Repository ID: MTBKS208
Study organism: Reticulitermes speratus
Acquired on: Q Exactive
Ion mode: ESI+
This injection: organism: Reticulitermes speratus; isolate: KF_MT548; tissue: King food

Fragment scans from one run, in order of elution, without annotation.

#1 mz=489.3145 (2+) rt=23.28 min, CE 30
(68.032,5.9%);(80.055,8.8%);(85.498,6.9%);(87.044,12.6%);(89.061,100.0%);(91.593,30.9%);(93.206,6.6%);(102.068,13.8%);(111.890,7.6%);(122.924,9.4%);(124.081,8.0%);(131.070,6.8%);(132.515,7.1%);(133.086,88.5%);(141.683,8.7%);(143.204,7.0%);(155.099,7.3%);(177.112,33.1%);(238.511,6.7%);(358.116,6.7%);(401.901,7.5%);(447.479,7.8%);(595.276,8.4%);(737.433,7.7%)

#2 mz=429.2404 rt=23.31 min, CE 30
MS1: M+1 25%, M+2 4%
(53.451,41.8%);(57.125,35.1%);(75.215,42.0%);(87.156,40.4%);(91.589,52.2%);(91.595,100.0%);(178.571,51.0%)

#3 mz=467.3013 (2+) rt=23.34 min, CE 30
(73.029,9.3%);(80.055,9.3%);(83.290,5.6%);(87.045,21.9%);(87.983,6.1%);(89.061,100.0%);(90.063,7.0%);(91.590,12.8%);(102.068,12.1%);(108.988,6.7%);(133.086,79.4%);(154.132,6.4%);(177.112,28.1%);(274.563,6.3%);(281.339,6.1%);(337.602,6.8%);(411.324,6.8%);(455.892,6.5%);(639.618,6.9%);(742.928,7.7%)

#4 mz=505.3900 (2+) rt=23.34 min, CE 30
(71.086,19.0%);(72.605,11.1%);(80.468,11.2%);(84.986,14.2%);(85.102,12.2%);(89.061,100.0%);(91.593,50.1%);(104.026,13.4%);(117.293,13.6%);(119.942,12.2%);(122.925,14.3%);(133.087,73.6%);(143.839,12.9%);(177.112,31.8%);(221.140,12.6%);(253.851,13.2%);(272.996,14.6%);(376.076,14.7%);(420.965,13.8%);(911.006,16.7%);(993.067,17.5%)

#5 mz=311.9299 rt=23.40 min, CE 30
(66.975,43.7%);(71.094,51.8%);(81.924,49.0%);(91.055,100.0%);(146.115,46.5%);(149.024,53.3%);(173.112,56.3%);(244.743,55.7%);(248.869,55.4%);(248.902,53.5%);(251.047,69.3%);(266.910,98.5%);(298.767,57.8%)

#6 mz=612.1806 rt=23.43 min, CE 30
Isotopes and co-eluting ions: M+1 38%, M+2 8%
(73.048,53.1%);(91.058,100.0%);(133.163,15.4%);(145.834,13.7%);(149.045,20.4%);(167.056,34.9%);(225.042,14.8%);(239.095,67.6%);(240.096,34.2%);(241.093,18.4%);(242.239,17.7%);(253.994,15.7%);(285.010,46.9%);(286.010,40.0%);(287.009,19.4%);(299.062,57.8%);(300.064,25.7%);(301.060,25.7%);(355.068,74.3%);(356.071,61.9%);(357.070,76.4%);(396.373,25.2%);(417.130,17.6%);(420.993,22.5%)

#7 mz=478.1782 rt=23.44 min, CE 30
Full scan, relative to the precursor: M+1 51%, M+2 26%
(90.864,9.9%);(91.058,40.0%);(186.945,9.8%);(223.064,56.2%);(225.043,31.2%);(239.096,22.6%);(267.001,13.5%);(281.052,17.7%);(285.011,32.7%);(299.062,100.0%);(300.065,19.2%);(355.072,52.4%);(355.109,11.6%);(356.072,28.4%)

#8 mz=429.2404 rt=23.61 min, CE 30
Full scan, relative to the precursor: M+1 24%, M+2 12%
(52.932,65.4%);(93.031,81.7%);(127.940,89.7%);(149.907,100.0%);(320.915,96.8%)

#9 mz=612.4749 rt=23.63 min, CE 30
(55.066,17.6%);(57.011,15.6%);(59.042,17.2%);(73.047,37.8%);(91.058,81.7%);(105.982,20.7%);(167.056,51.2%);(239.095,48.4%);(285.009,66.6%);(287.008,57.8%);(299.061,35.8%);(301.060,31.5%);(350.329,24.1%);(355.069,54.0%);(356.070,41.7%);(357.068,100.0%);(395.368,33.3%);(396.371,62.1%);(414.382,50.5%);(537.000,26.6%)

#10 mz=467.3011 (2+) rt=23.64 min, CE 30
(67.235,4.6%);(73.029,14.6%);(80.056,9.0%);(87.045,11.2%);(89.061,100.0%);(90.064,6.7%);(91.591,15.6%);(102.068,11.4%);(124.081,7.2%);(133.086,93.6%);(138.683,5.4%);(155.099,7.1%);(159.103,5.6%);(177.113,24.1%);(221.138,7.1%);(228.089,5.7%);(293.806,6.1%);(433.521,6.2%);(495.302,6.5%);(610.602,6.1%);(710.192,6.1%)

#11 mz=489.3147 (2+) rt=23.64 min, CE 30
(71.080,5.9%);(73.029,7.1%);(75.196,5.7%);(77.173,7.2%);(80.055,11.5%);(87.045,19.9%);(89.061,100.0%);(91.591,27.6%);(99.126,6.2%);(122.925,14.2%);(124.081,9.0%);(124.224,5.9%);(133.086,69.4%);(149.118,8.8%);(155.099,9.4%);(177.112,25.2%);(194.650,7.8%);(301.776,7.1%);(313.441,6.7%);(403.140,8.0%);(668.891,7.6%);(892.753,8.8%)

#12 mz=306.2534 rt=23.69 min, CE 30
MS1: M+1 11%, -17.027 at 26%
(55.055,1.7%);(69.071,37.3%);(70.074,16.7%);(71.050,2.8%);(83.086,1.3%);(89.061,1.4%);(111.117,100.0%);(112.121,86.5%);(113.124,7.2%);(171.138,1.0%);(199.170,3.6%);(200.173,8.4%);(201.176,2.5%)

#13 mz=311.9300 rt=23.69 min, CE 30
(79.025,36.9%);(91.055,94.0%);(106.904,41.3%);(149.024,78.1%);(248.902,93.9%);(251.048,100.0%);(266.912,56.4%)

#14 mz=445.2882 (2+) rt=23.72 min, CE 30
(63.119,6.4%);(65.880,5.7%);(71.766,7.5%);(73.029,16.4%);(80.055,13.5%);(87.045,11.0%);(89.061,100.0%);(91.058,6.2%);(91.594,23.6%);(102.068,8.0%);(111.117,7.8%);(133.086,81.4%);(155.099,11.9%);(177.112,37.0%);(275.245,9.7%);(338.803,13.2%);(358.322,7.5%);(359.028,10.7%);(360.027,9.3%);(713.471,8.7%)

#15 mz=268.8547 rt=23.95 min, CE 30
(52.926,21.2%);(63.920,18.1%);(122.925,100.0%);(125.096,54.4%);(178.822,27.6%);(197.149,23.1%);(209.102,37.6%)

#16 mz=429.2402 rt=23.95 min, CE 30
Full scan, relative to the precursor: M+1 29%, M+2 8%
(74.106,79.5%);(127.973,85.8%);(135.067,86.6%);(164.029,81.8%);(281.746,100.0%)

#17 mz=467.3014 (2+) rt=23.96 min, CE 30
(73.029,7.4%);(78.728,6.2%);(80.055,9.5%);(87.045,12.4%);(89.061,100.0%);(91.595,17.0%);(102.068,15.5%);(102.789,4.5%);(112.404,4.7%);(133.086,75.0%);(145.745,5.6%);(155.099,8.5%);(177.112,24.2%);(177.910,5.7%);(733.454,5.9%)

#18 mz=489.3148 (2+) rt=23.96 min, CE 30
(73.029,8.8%);(80.015,8.7%);(80.055,9.7%);(86.286,9.2%);(87.045,15.3%);(89.061,100.0%);(91.589,12.1%);(91.595,21.3%);(102.068,20.1%);(120.982,7.4%);(122.925,14.8%);(124.081,9.4%);(127.206,7.6%);(133.086,89.3%);(146.094,10.2%);(157.287,8.7%);(177.113,23.5%);(323.000,9.2%);(404.057,8.0%);(608.481,9.7%);(901.890,9.4%)

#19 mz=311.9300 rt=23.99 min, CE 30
(91.055,100.0%);(116.072,49.2%);(118.058,40.2%);(149.024,56.0%);(169.829,41.6%);(232.190,39.8%);(248.900,61.6%);(251.046,60.5%);(262.112,48.2%);(266.910,58.1%)

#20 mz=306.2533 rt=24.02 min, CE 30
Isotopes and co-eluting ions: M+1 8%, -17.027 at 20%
(55.055,2.2%);(57.071,1.1%);(69.071,38.4%);(70.074,16.7%);(71.050,2.8%);(72.053,1.0%);(83.086,1.3%);(111.117,100.0%);(112.121,80.6%);(113.124,8.5%);(199.169,3.5%);(200.173,8.4%);(201.176,2.1%)

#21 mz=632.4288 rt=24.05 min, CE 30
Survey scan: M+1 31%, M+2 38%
(57.071,40.2%);(85.102,38.8%);(106.932,34.9%);(211.779,38.7%);(276.120,39.6%);(380.404,40.3%);(381.354,100.0%);(399.360,41.0%);(503.817,42.2%);(548.350,44.3%);(559.981,40.1%)

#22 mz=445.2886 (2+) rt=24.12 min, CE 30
(69.071,8.5%);(73.029,12.8%);(73.188,6.1%);(77.453,6.4%);(80.055,12.8%);(80.143,7.0%);(87.045,7.9%);(87.765,7.2%);(88.762,7.0%);(89.061,100.0%);(91.058,9.4%);(91.594,30.3%);(102.068,16.3%);(111.118,7.7%);(124.081,16.1%);(133.086,68.5%);(134.091,7.6%);(167.056,10.3%);(175.097,8.4%);(177.112,31.3%);(220.567,7.5%);(359.029,17.6%);(541.300,10.4%);(610.752,8.3%);(758.453,8.5%)

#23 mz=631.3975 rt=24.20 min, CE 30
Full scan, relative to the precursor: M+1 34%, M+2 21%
(103.100,71.1%);(204.944,96.9%);(210.079,85.6%);(249.858,87.0%);(309.303,94.8%);(515.837,100.0%)

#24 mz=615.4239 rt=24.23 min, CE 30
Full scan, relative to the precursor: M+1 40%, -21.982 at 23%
(81.058,12.6%);(169.849,15.2%);(231.085,15.0%);(320.244,14.2%);(336.864,14.7%);(414.725,17.7%);(479.157,15.4%);(615.422,100.0%)

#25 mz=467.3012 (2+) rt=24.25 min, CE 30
(73.029,6.0%);(73.065,5.0%);(80.056,9.3%);(87.045,9.7%);(89.060,100.0%);(91.589,6.7%);(91.594,16.9%);(95.723,5.8%);(99.149,5.3%);(102.068,10.6%);(122.925,7.4%);(124.081,5.7%);(128.974,5.5%);(133.086,67.8%);(146.094,7.7%);(149.118,6.5%);(151.603,6.0%);(155.099,9.4%);(177.112,22.0%);(192.072,5.7%);(221.141,7.2%);(246.907,5.6%);(536.942,5.5%);(642.608,5.8%)

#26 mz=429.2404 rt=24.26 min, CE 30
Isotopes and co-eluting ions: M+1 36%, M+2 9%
(67.028,15.7%);(73.361,20.1%);(76.406,15.4%);(85.205,15.7%);(91.591,100.0%);(104.773,17.3%);(109.174,17.4%);(119.097,21.4%);(181.259,20.4%);(209.322,19.2%);(237.579,21.2%);(310.574,19.6%);(327.079,23.0%)

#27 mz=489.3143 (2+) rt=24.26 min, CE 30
(73.029,7.4%);(74.333,5.8%);(77.071,5.0%);(80.055,6.2%);(87.045,6.8%);(89.061,100.0%);(89.204,5.9%);(91.592,24.3%);(102.069,6.7%);(103.806,5.7%);(122.925,12.2%);(124.081,11.3%);(124.397,6.1%);(133.086,78.5%);(148.402,5.7%);(155.099,11.4%);(177.113,26.6%);(221.139,10.2%);(335.053,7.9%);(423.360,7.1%);(438.498,6.2%);(445.935,6.8%);(745.945,7.6%)

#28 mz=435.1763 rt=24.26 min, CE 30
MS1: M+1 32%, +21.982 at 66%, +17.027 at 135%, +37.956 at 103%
(57.034,31.9%);(75.045,53.8%);(93.055,100.0%);(132.045,65.1%);(332.848,24.0%)

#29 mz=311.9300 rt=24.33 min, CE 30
(54.030,34.3%);(91.055,100.0%);(92.001,40.0%);(149.023,58.8%);(251.045,89.4%);(266.910,41.2%)

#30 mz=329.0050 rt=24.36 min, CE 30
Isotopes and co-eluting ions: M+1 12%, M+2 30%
(91.055,1.8%);(98.985,100.0%);(116.995,2.2%);(122.925,3.3%);(136.889,1.6%);(159.042,5.6%);(174.993,13.7%);(176.989,3.8%);(184.969,4.2%);(264.873,5.0%);(282.884,2.9%);(287.710,1.8%)

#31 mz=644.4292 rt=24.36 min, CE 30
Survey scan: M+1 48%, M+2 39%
(57.071,84.4%);(85.029,76.5%);(95.086,59.9%);(104.846,44.2%);(185.132,50.2%);(253.193,63.9%);(394.353,56.0%);(411.363,100.0%);(461.436,47.8%)

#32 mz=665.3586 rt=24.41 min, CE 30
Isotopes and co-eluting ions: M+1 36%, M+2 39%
(75.086,20.2%);(230.870,23.4%);(287.349,20.9%);(361.879,21.0%);(395.999,22.1%);(405.008,24.4%);(467.835,21.9%);(665.355,100.0%)

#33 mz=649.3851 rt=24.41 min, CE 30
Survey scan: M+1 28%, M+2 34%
(60.034,5.9%);(109.914,6.4%);(118.103,8.2%);(158.119,9.5%);(215.260,8.1%);(221.875,8.5%);(481.083,8.4%);(508.922,9.3%);(581.450,9.0%);(613.408,90.0%);(614.409,37.0%);(649.385,100.0%)

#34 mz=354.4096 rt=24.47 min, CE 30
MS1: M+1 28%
(59.036,4.2%);(78.087,4.4%);(86.906,4.8%);(122.925,7.7%);(175.951,6.0%);(184.010,4.1%);(206.859,4.7%);(354.410,100.0%)

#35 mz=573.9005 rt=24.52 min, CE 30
(50.055,73.1%);(60.026,87.1%);(301.829,96.4%);(408.186,100.0%)

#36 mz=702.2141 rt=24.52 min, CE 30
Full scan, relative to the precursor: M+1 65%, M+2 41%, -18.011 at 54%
(73.044,7.3%);(73.047,33.1%);(91.058,90.3%);(92.057,7.8%);(124.998,7.5%);(129.919,5.8%);(149.045,7.0%);(167.057,24.0%);(178.866,8.0%);(211.003,6.9%);(223.064,52.4%);(225.043,28.1%);(281.051,10.3%);(285.010,80.0%);(286.011,11.6%);(299.062,69.2%);(300.063,13.7%);(303.020,9.5%);(341.018,7.6%);(342.154,7.3%);(355.070,95.1%);(356.070,30.2%);(359.029,100.0%);(360.029,17.7%);(370.193,7.4%);(373.082,17.5%);(416.822,7.8%);(429.090,14.3%)

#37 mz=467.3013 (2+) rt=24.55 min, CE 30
(73.029,8.1%);(78.638,6.3%);(80.055,13.6%);(87.044,7.4%);(87.056,5.1%);(89.061,100.0%);(91.590,15.1%);(91.596,14.8%);(94.657,5.6%);(107.071,8.4%);(117.092,6.5%);(124.081,9.8%);(128.484,7.6%);(131.071,8.6%);(133.087,89.9%);(155.100,7.1%);(177.112,17.0%);(181.344,5.9%);(195.853,6.0%);(199.126,8.6%);(219.761,6.3%);(221.139,13.5%);(282.280,7.2%);(283.172,7.1%);(417.372,6.6%);(609.936,6.6%);(642.175,6.9%);(804.674,7.3%)

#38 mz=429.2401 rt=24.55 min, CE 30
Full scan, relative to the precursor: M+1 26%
(60.772,25.3%);(85.772,24.4%);(87.538,22.7%);(90.977,25.0%);(91.594,100.0%);(101.370,24.8%);(163.772,26.2%);(196.398,30.3%);(198.221,31.1%);(360.625,33.8%);(405.934,26.5%)

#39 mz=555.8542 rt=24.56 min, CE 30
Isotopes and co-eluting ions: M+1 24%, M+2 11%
(76.068,77.6%);(164.041,79.1%);(251.019,89.9%);(253.791,83.9%);(317.183,100.0%);(332.236,85.6%);(384.920,87.6%);(522.538,90.7%)

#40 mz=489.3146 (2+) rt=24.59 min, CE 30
(70.315,9.7%);(80.056,9.5%);(87.045,11.4%);(89.061,100.0%);(91.344,10.1%);(91.592,45.0%);(91.597,10.9%);(102.068,15.3%);(133.086,81.8%);(139.617,8.8%);(158.899,9.4%);(177.113,27.4%);(275.156,11.8%);(361.194,18.0%);(417.255,13.1%);(473.316,14.9%)

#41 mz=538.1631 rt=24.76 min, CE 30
(68.081,7.3%);(91.058,26.4%);(149.045,18.8%);(167.056,74.5%);(168.057,16.3%);(169.053,25.6%);(182.043,9.0%);(223.063,10.1%);(225.042,9.5%);(226.045,8.6%);(281.051,13.5%);(281.712,9.8%);(294.114,9.8%);(299.062,100.0%);(300.063,67.7%);(301.060,85.9%);(302.061,19.1%);(344.979,12.7%);(345.979,18.0%);(346.976,19.2%)

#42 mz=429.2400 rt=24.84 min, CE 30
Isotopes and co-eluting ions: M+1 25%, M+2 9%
(57.479,22.6%);(60.624,26.0%);(66.885,26.1%);(87.562,28.7%);(91.594,100.0%);(104.959,35.0%);(192.577,35.6%);(193.190,33.2%)

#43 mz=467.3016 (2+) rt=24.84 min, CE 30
(67.245,6.0%);(73.029,8.3%);(80.056,11.4%);(87.045,13.9%);(89.061,100.0%);(91.589,13.2%);(91.595,29.9%);(102.068,14.9%);(122.924,6.8%);(124.081,12.8%);(133.086,96.8%);(144.634,6.9%);(168.107,6.3%);(177.113,39.8%);(194.421,6.6%);(210.052,7.9%);(221.138,11.1%);(296.047,8.3%)

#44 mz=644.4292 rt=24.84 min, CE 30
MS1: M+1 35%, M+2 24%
(71.086,85.0%);(82.987,94.9%);(85.029,96.3%);(95.086,96.6%);(111.096,81.3%);(198.869,87.2%);(253.194,87.5%);(280.038,100.0%);(311.378,85.6%)

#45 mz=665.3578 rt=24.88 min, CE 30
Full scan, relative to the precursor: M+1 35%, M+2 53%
(52.601,26.1%);(53.634,23.8%);(59.266,29.1%);(88.583,36.5%);(91.589,60.4%);(91.595,100.0%);(104.039,32.8%);(170.588,33.3%);(276.525,31.0%);(309.993,35.0%);(462.772,33.6%)

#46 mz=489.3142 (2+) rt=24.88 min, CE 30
(73.029,9.0%);(80.055,10.2%);(84.456,5.1%);(87.045,12.3%);(89.060,100.0%);(91.592,28.3%);(102.068,9.8%);(122.925,11.3%);(124.081,6.8%);(131.820,6.5%);(133.086,52.8%);(177.112,24.6%);(199.126,8.1%);(204.561,7.3%);(216.527,5.3%);(221.139,7.9%);(222.259,7.5%);(255.702,6.3%);(287.728,6.9%);(297.194,7.4%);(388.233,6.9%);(428.713,6.7%);(491.610,5.8%)

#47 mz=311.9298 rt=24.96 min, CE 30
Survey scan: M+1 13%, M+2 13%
(80.023,43.6%);(91.055,100.0%);(114.895,57.7%);(139.933,53.5%);(149.023,71.5%);(211.934,61.0%);(248.900,81.2%)

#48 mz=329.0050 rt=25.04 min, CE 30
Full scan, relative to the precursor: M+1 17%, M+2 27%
(56.053,1.4%);(98.985,100.0%);(115.863,1.7%);(116.995,1.9%);(122.925,2.3%);(159.042,6.9%);(174.993,12.3%);(176.990,4.1%);(184.970,2.7%);(197.811,1.8%);(217.195,1.6%);(224.907,1.7%);(264.876,2.3%)

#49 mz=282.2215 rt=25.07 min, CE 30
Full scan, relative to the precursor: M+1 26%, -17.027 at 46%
(90.977,8.5%);(111.045,4.8%);(135.946,5.5%);(225.044,11.5%);(282.221,100.0%)

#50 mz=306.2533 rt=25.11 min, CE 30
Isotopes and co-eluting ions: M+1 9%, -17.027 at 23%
(55.055,2.2%);(69.071,36.9%);(70.074,16.6%);(71.050,3.0%);(89.061,1.1%);(111.117,100.0%);(112.121,82.8%);(113.124,8.4%);(199.170,3.6%);(200.173,8.5%);(201.176,2.3%)

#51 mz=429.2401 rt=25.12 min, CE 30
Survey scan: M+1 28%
(55.034,21.0%);(91.594,100.0%);(114.827,27.0%);(138.121,27.7%);(198.094,24.5%);(203.273,25.4%)
